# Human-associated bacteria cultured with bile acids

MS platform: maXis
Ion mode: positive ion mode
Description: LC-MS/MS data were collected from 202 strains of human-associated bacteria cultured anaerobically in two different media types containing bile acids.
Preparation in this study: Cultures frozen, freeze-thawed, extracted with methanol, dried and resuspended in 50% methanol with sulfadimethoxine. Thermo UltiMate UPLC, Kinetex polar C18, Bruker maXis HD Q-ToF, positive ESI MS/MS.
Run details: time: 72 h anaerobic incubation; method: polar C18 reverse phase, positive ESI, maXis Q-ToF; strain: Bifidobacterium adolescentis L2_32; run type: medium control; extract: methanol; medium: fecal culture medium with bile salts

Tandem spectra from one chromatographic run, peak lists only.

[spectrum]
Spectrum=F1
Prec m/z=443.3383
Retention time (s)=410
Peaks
128.950 166; 157.085 70
164.923 74; 212.125 63
216.053 131; 220.067 96
284.827 68; 302.071 61
342.999 65; 359.671 94
429.257 92; 443.333 999

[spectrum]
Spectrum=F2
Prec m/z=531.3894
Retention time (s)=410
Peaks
82.942 44; 90.977 181
120.988 47; 158.968 74
165.160 44; 174.951 49
190.925 71; 192.922 38
197.101 48; 200.956 91
226.869 54; 226.952 118
283.263 184; 284.827 43
346.783 41; 349.185 43
372.203 45; 444.353 40
465.181 51; 529.269 44
529.350 52; 531.387 999

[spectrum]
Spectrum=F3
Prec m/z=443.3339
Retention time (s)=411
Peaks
82.945 31; 128.954 132
197.068 42; 202.117 49
215.142 36; 243.023 32
261.082 34; 300.192 39
341.015 40; 357.155 21
369.256 40; 373.171 47
375.114 25; 375.168 46
406.297 33; 441.301 30
443.336 999

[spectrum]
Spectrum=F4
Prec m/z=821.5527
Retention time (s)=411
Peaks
86.096 35; 104.107 23
124.998 27; 184.074 999
185.076 91; 186.081 33
226.953 48; 230.933 29
336.937 23; 422.834 21
443.207 18; 514.876 19
552.220 18; 620.592 18
640.604 30; 641.602 41
642.579 22; 643.589 21
766.576 56; 800.674 27
818.703 24; 821.554 150

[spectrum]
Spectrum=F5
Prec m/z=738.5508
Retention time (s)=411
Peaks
120.966 56; 125.002 53
128.952 66; 177.141 59
184.075 999; 185.075 70
200.950 54; 226.951 86
328.875 53; 332.908 57
333.199 50; 395.904 50
549.145 56; 635.820 73
673.506 196; 675.510 54
682.473 79; 691.489 76
697.478 61; 735.492 268
735.650 78; 738.542 519

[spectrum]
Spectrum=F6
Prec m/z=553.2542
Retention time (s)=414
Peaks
77.037 71; 101.071 86
200.954 73; 226.878 73
231.960 67; 252.266 118
264.267 418; 265.273 142
281.002 67; 282.984 62
283.264 74; 284.817 86
286.114 66; 311.300 83
360.193 74; 419.201 159
420.204 90; 492.236 104
513.958 66; 550.623 999
551.628 463; 553.259 887

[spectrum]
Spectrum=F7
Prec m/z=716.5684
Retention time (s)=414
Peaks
90.976 54; 127.106 58
167.145 65; 174.955 181
184.024 62; 184.072 999
197.123 67; 200.952 203
242.938 68; 252.271 184
264.269 336; 265.270 120
281.101 61; 284.220 53
310.931 196; 378.915 339
518.493 262; 520.514 140
525.337 67; 577.517 142
713.434 89; 713.677 57

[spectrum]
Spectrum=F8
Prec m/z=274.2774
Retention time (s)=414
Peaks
88.074 111; 230.252 88
254.249 41; 256.265 203
257.275 82; 274.274 999

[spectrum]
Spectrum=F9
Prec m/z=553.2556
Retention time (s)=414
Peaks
80.950 46; 120.088 31
148.928 29; 165.045 29
165.129 30; 184.892 72
226.953 33; 238.163 42
264.270 246; 265.271 34
283.284 46; 284.812 40
298.340 36; 317.207 30
419.179 149; 420.190 44
437.266 49; 488.474 48
550.628 605; 551.333 42
551.636 229; 553.254 999

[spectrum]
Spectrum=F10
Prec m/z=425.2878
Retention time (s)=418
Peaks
83.050 360; 86.097 273
158.970 306; 167.108 300
184.060 233; 202.108 340
219.087 313; 244.843 213
309.131 326; 315.098 226
317.114 160; 357.147 273
371.256 206; 377.240 273
379.187 200; 386.987 186
422.371 173; 423.396 206
425.286 999

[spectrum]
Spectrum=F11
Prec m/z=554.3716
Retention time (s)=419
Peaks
95.083 93; 96.082 125
142.940 93; 158.966 121
216.928 370; 218.947 133
226.952 296; 227.959 93
252.267 186; 264.271 220
264.906 123; 265.269 85
419.176 148; 492.075 133
522.767 102; 533.609 116
534.425 106; 538.644 119
551.405 102; 551.642 478
552.639 93; 554.371 999

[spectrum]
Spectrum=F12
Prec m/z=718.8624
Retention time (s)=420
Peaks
86.094 70; 158.964 61
174.955 288; 184.074 999
184.885 48; 200.948 85
226.952 122; 242.932 76
262.060 49; 264.267 208
265.266 76; 310.803 49
310.925 113; 311.931 76
315.234 52; 317.252 53
377.246 78; 378.909 101
432.973 56; 582.961 49
626.071 50; 699.573 49

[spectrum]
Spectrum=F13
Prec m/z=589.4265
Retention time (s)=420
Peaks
130.107 108; 148.935 99
158.959 101; 200.947 195
205.055 141; 226.999 110
250.948 87; 252.874 287
276.923 134; 282.129 92
288.682 94; 320.863 534
336.923 87; 354.335 106
382.964 85; 446.327 118
525.307 110; 547.427 87
570.646 143; 587.409 167
587.544 999; 589.430 717

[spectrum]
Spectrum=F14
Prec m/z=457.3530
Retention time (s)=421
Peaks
88.039 61; 155.985 39
184.894 98; 184.980 56
200.123 40; 226.874 59
252.881 67; 255.054 56
256.961 61; 299.063 44
316.156 54; 371.153 89
371.229 88; 386.978 47
396.326 44; 415.356 51
453.192 98; 455.275 192
455.326 57; 457.348 999

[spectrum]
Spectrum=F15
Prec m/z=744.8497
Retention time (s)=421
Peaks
86.099 56; 90.979 52
158.964 59; 163.148 46
184.072 219; 200.951 999
201.956 88; 226.953 189
323.047 47; 336.855 62
336.921 350; 371.163 52
404.910 220; 469.117 57
473.824 50; 512.766 49
558.480 120; 577.510 56
605.564 97; 606.424 74
682.477 85; 685.601 47
